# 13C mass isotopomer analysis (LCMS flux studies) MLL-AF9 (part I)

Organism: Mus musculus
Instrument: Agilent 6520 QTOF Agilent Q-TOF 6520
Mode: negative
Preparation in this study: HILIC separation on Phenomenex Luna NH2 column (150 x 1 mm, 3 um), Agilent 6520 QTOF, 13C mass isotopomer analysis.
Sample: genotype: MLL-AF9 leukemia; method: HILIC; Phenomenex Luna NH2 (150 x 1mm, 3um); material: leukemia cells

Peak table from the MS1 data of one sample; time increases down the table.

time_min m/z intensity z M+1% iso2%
2.08 149.010 2.0e3 - - -
2.08 602.370 1.3e3 - - -
2.10 381.258 2.5e3 - - -
2.10 705.563 1.7e3 - - -
2.10 911.713 1.3e3 - - -
2.10 215.032 1.2e3 - - -
2.12 379.267 5.5e3 - - -
2.12 377.301 3.1e3 - - -
2.12 501.409 2.0e3 - - -
2.12 848.682 1.4e3 - - -
2.12 957.730 1.3e3 - - -
2.12 849.681 1.3e3 - - -
2.12 819.656 1.2e3 - - -
2.12 906.693 1.2e3 - - -
2.13 599.367 6.1e3 - - -
2.13 437.309 5.6e3 1 31 -
2.13 372.301 3.3e3 1 37 50
2.13 381.262 2.4e3 - - -
2.13 683.504 2.2e3 - - -
2.13 408.286 2.1e3 - - -
2.13 729.607 1.7e3 1 59 -
2.13 933.719 1.7e3 - - -
2.13 619.475 1.4e3 - - -
2.13 903.686 1.3e3 - - -
2.13 727.585 1.2e3 - - -
2.15 239.059 6.0e3 - - -
2.15 739.336 3.8e3 - - -
2.15 427.354 3.6e3 - - -
2.15 867.187 2.5e3 1 80 105
2.15 494.340 1.6e3 - - -
2.15 224.028 1.6e3 - - -
2.15 909.708 1.5e3 - - -
2.17 899.668 6.1e3 - - -
2.17 901.669 3.8e3 1 47 -
2.17 643.573 2.9e3 - - -
2.17 388.153 1.7e3 - - -
2.17 907.704 1.7e3 - - -
2.17 845.673 1.6e3 - - -
2.17 747.628 1.6e3 - - -
2.17 479.352 1.5e3 - - -
2.17 463.335 1.5e3 - - -
2.17 1015.219 1.4e3 - - -
2.17 905.697 1.3e3 - - -
2.17 931.717 1.3e3 - - -
2.18 847.681 1.9e3 - - -
2.18 133.053 1.7e3 - - -
2.18 117.928 1.7e3 - - -
2.18 869.685 1.4e3 2 108 -
2.18 1017.223 1.3e3 - - -
2.18 871.691 1.3e3 1 71 78
2.20 211.131 4.8e3 - - -
2.20 740.336 1.8e3 - - -
2.20 133.051 1.8e3 - - -
2.20 591.316 1.7e3 - - -
2.20 741.608 1.5e3 - - -
2.20 240.061 1.5e3 - - -
2.20 881.698 1.4e3 - - -
2.20 744.628 1.4e3 - - -
2.22 737.338 5.3e3 1 56 -
2.22 900.671 3.8e3 - - -
2.22 601.366 2.5e3 - - -
2.22 773.634 2.2e3 - - -
2.22 745.626 2.1e3 - - -
2.22 516.428 1.4e3 - - -
2.22 715.433 1.3e3 - - -
2.22 883.703 1.3e3 1 89 73
2.22 314.080 1.2e3 - - -
2.23 751.572 4.5e3 - - -
2.23 821.649 3.0e3 1 73 67
2.23 827.569 2.3e3 1 68 82
2.23 339.325 1.9e3 - - -
2.23 509.361 1.8e3 - - -
2.23 354.859 1.5e3 - - -
2.25 653.458 2.8e3 1 55 66
2.25 469.116 2.7e3 - - -
2.25 386.829 2.6e3 - - -
2.25 771.645 1.8e3 1 61 -
2.25 747.375 1.6e3 - - -
2.25 128.035 1.5e3 - - -
2.25 819.650 1.4e3 - - -
2.25 731.598 1.4e3 - - -
2.25 691.560 1.3e3 - - -
2.25 588.466 1.3e3 - - -
2.25 727.598 1.3e3 - - -
2.25 158.081 1.3e3 - - -
2.25 457.332 1.2e3 - - -
2.25 581.375 1.2e3 - - -
2.27 388.829 6.1e3 - - -
2.27 390.828 6.1e3 - - -
2.27 424.790 5.1e3 - - -
2.27 397.090 4.9e3 - - -
2.27 751.580 4.8e3 - - -
2.27 753.562 4.7e3 1 65 -
2.27 855.977 4.6e3 - - -
2.27 452.160 4.5e3 - - -
2.27 422.792 4.0e3 - - -
2.27 392.826 3.9e3 - - -
2.27 426.787 3.9e3 - - -
2.27 695.174 3.7e3 1 60 79
2.27 617.477 3.6e3 1 54 -
